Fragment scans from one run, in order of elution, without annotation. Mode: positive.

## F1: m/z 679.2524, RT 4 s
**strong (over 25%)** 337.104,365.136
**weak (up to 25%)** 338.106,366.139

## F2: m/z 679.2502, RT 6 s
**strong (over 25%)** 337.104,365.135
**weak (up to 25%)** 338.107,366.139,367.142

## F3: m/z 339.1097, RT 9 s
**strong (over 25%)** 105.034,337.104
**weak (up to 25%)** 163.074,197.011

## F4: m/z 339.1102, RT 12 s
**strong (over 25%)** 105.033,337.104
**weak (up to 25%)** 149.060,163.076

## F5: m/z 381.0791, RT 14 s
**strong (over 25%)** 203.051,381.079
**weak (up to 25%)** 204.058,205.067,263.056

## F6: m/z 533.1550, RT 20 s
**strong (over 25%)** 191.038,200.044,272.065,353.092,362.096
**weak (up to 25%)** 209.050,263.060,279.037,281.071,321.051,323.083,337.104,344.086,354.094,363.100,365.104

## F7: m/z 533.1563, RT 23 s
**strong (over 25%)** 191.038,263.061,272.065,353.094,362.098
**weak (up to 25%)** 145.053,189.126,200.043,279.040,281.069,302.078,321.050,323.087,337.108,344.085,354.096,363.100,365.102,383.099

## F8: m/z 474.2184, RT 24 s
**strong (over 25%)** 86.098,132.102
**weak (up to 25%)** 87.101,133.105,145.050,163.062,365.108

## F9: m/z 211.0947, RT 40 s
**strong (over 25%)** 105.034,149.059
**weak (up to 25%)** 77.041,84.962,95.049,98.976,106.039,143.002,152.071

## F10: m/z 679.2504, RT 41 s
**strong (over 25%)** 337.104,365.135
**weak (up to 25%)** 338.107,366.137

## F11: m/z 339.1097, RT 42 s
**strong (over 25%)** 105.033,163.075,337.105
**weak (up to 25%)** 132.101,152.069,157.082,185.050,191.041

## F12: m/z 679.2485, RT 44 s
**strong (over 25%)** 337.104,365.135
**weak (up to 25%)** 338.107,366.139

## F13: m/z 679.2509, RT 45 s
**strong (over 25%)** 337.103,365.136
**weak (up to 25%)** 338.109,366.139

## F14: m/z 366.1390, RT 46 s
**strong (over 25%)** 191.038,203.056,233.077,366.135
**weak (up to 25%)** 139.036,167.072,201.044,206.062,209.069,303.087,305.085,347.094

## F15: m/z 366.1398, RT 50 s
**strong (over 25%)** 105.036,203.052,243.099,303.086,347.095,366.137
**weak (up to 25%)** 233.081,285.067,305.076

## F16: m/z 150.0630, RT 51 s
**strong (over 25%)** 95.051,105.036
**weak (up to 25%)** 77.041,106.038

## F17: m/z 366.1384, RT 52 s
**strong (over 25%)** 215.025,243.095,366.139
**weak (up to 25%)** 105.032,153.035

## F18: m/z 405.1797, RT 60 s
**strong (over 25%)** 199.063,217.075,235.086,245.070,263.080
**weak (up to 25%)** 181.053,218.077,227.055,246.073,264.080,341.157

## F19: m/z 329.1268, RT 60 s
**strong (over 25%)** 105.034,149.060
**weak (up to 25%)** 187.027,205.038,217.075

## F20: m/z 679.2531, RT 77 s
**strong (over 25%)** 337.105,365.136
**weak (up to 25%)** 338.108,366.140

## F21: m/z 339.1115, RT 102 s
**strong (over 25%)** 337.105
**weak (up to 25%)** 105.034,139.039,163.076,215.022,339.110

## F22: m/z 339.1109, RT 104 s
**strong (over 25%)** 337.105
**weak (up to 25%)** 105.033,163.074,181.051,339.115

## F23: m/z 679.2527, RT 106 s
**strong (over 25%)** 337.104,365.137
**weak (up to 25%)** 338.109,366.139

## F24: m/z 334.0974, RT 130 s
**strong (over 25%)** 105.035,149.060
**weak (up to 25%)** 150.064

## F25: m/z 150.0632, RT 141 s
**strong (over 25%)** 77.041,95.050,105.036
**weak (up to 25%)** 106.039

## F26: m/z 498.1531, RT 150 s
**strong (over 25%)** 185.081
**weak (up to 25%)** 153.055,154.062,170.057,186.085,194.058,197.081,209.081,227.092,259.065,268.072,317.088,403.094

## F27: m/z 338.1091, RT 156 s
**strong (over 25%)** 183.079,243.054,338.107
**weak (up to 25%)** 215.019

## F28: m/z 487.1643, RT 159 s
**strong (over 25%)** 209.079,301.074
**weak (up to 25%)** 210.085,245.186,302.077,303.073

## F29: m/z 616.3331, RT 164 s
**strong (over 25%)** 86.098,101.074,132.102,228.134,243.109,258.112,337.105,339.169,356.195,371.196,389.202,455.987,477.991,485.232,540.008,558.015
**weak (up to 25%)** 200.140,211.109,226.079,245.163,338.109,351.958,372.192,393.969,413.979,423.188,468.211,616.328

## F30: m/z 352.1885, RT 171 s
**strong (over 25%)** 136.076
**weak (up to 25%)** 91.056,119.050,132.102,137.079,143.120,147.044,148.077,167.072,189.123,193.101,196.090,197.095,199.110,205.086,207.083,209.094,224.082,225.091,239.107,240.081,255.103,283.095,315.121

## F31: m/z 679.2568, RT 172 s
**strong (over 25%)** 337.107,365.138
**weak (up to 25%)** 338.108,366.142

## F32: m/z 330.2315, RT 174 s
**strong (over 25%)** 105.035,149.060
**weak (up to 25%)** 116.108,150.064

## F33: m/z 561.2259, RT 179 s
**strong (over 25%)** 231.055,249.066,387.134
**weak (up to 25%)** 213.044,250.068,388.138,405.146

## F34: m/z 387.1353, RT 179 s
**strong (over 25%)** 213.044,231.055,249.065
**weak (up to 25%)** 193.039,195.033,232.058,250.068,387.133

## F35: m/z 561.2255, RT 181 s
**strong (over 25%)** 231.056,249.067,337.106,387.134
**weak (up to 25%)** 149.061,213.046,250.071,251.063,251.126,267.073,277.070,305.096,338.111,385.155,388.140,389.145,527.162

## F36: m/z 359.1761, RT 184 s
**strong (over 25%)** 105.035,163.076,199.064,217.076,235.086
**weak (up to 25%)** 164.080,181.051,215.060,218.080,233.069,236.093,359.172

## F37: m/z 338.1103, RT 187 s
**strong (over 25%)** 105.033,125.060,135.078,145.101,181.046,215.028,285.069,323.187,338.111

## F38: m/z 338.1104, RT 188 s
**strong (over 25%)** 86.098,105.037,153.057,166.088,181.050,215.025,232.069,234.087,338.111
**weak (up to 25%)** 167.074,336.149

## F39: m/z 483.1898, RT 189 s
**strong (over 25%)** 481.266
**weak (up to 25%)** 151.039,181.052,187.079,205.087,207.103,281.134,481.198

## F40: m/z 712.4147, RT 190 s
**strong (over 25%)** 171.151,199.146,201.090,218.114,233.129,261.126,414.235,613.347,613.845
**weak (up to 25%)** 70.068,72.084,136.077,169.134,197.129,200.106,234.131,249.113,266.077,325.191,337.105,406.734,455.256,483.285,483.786,549.162,550.170,568.819,614.335

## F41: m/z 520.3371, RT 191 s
**strong (over 25%)** 89.062,133.087,177.113
**weak (up to 25%)** 87.048,134.090,181.050,219.103,221.141,265.110,265.142,267.158,279.124,281.138,291.122,323.149,337.108,338.106,503.310,504.312,517.216

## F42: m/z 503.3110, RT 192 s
**strong (over 25%)** 89.061,133.087,177.116
**weak (up to 25%)** 87.046,131.073,163.074,165.094,215.026,233.075,247.089,251.120,261.108,265.105,265.141,267.057,277.069,279.114,291.118

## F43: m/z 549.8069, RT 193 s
**strong (over 25%)** 86.099,110.073,199.182,227.177,337.107
**weak (up to 25%)** 89.062,133.088,136.076,155.095,165.057,177.112,182.083,212.104,233.078,266.126,291.124,307.153,323.151,336.169,338.111,341.221,353.195,365.141,367.175,379.210,395.173,450.213,464.232

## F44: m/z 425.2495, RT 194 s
**strong (over 25%)** 120.082
**weak (up to 25%)** 84.084,86.098,121.085,129.104,165.103,180.988,186.094,196.144,197.130,209.092,214.159,226.120,249.113,260.199,276.137,295.145,313.154,423.203

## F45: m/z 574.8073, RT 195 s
**strong (over 25%)** 249.114,250.118,337.108,495.157
**weak (up to 25%)** 120.082,149.062,167.071,177.102,205.097,219.101,233.081,251.121,261.109,263.126,265.106,265.140,307.153,348.126,363.135,365.138,366.145,440.163,443.173,459.137,477.143,496.161,506.191,560.190

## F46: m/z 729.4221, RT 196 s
**strong (over 25%)** 86.098,132.078,199.182,227.178,243.111,341.221,358.248,371.196,372.156,469.281,503.253,598.326,729.421
**weak (up to 25%)** 132.103,226.084,244.111,258.110,355.128,356.196,373.155,389.207,468.216,469.202,485.240,486.226,581.300,599.326,712.396

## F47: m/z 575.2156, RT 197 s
**strong (over 25%)** 575.216
**weak (up to 25%)** 120.081,167.073,181.049,183.152,211.143,219.107,249.114,250.119,251.122,261.112,265.142,276.138,282.185,294.144,307.160,323.149,337.107,338.111,363.126,365.138,366.147,443.170,495.161,506.188,560.190,572.330,573.326

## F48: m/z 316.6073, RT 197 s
**strong (over 25%)** 105.035,149.061
**weak (up to 25%)** 150.065

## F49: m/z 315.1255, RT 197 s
**strong (over 25%)** 105.035,149.061
**weak (up to 25%)** 150.064

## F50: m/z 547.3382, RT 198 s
**strong (over 25%)** 89.062,133.087,337.108
**weak (up to 25%)** 87.046,177.113,181.050,233.082,249.113,263.082,265.142,267.160,283.155,285.132,287.118,301.099,303.102,305.138,307.122,307.153,319.109,320.112,321.131,323.151,337.012,338.111,365.146,545.205,545.264

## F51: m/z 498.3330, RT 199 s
**strong (over 25%)** 141.103,169.098,268.167
**weak (up to 25%)** 70.067,170.101,171.116,171.150,181.051,199.146,231.172,240.173,267.159,269.171,339.243,367.236,498.336

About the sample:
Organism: Homo sapiens
Acquired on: maXis
Preparation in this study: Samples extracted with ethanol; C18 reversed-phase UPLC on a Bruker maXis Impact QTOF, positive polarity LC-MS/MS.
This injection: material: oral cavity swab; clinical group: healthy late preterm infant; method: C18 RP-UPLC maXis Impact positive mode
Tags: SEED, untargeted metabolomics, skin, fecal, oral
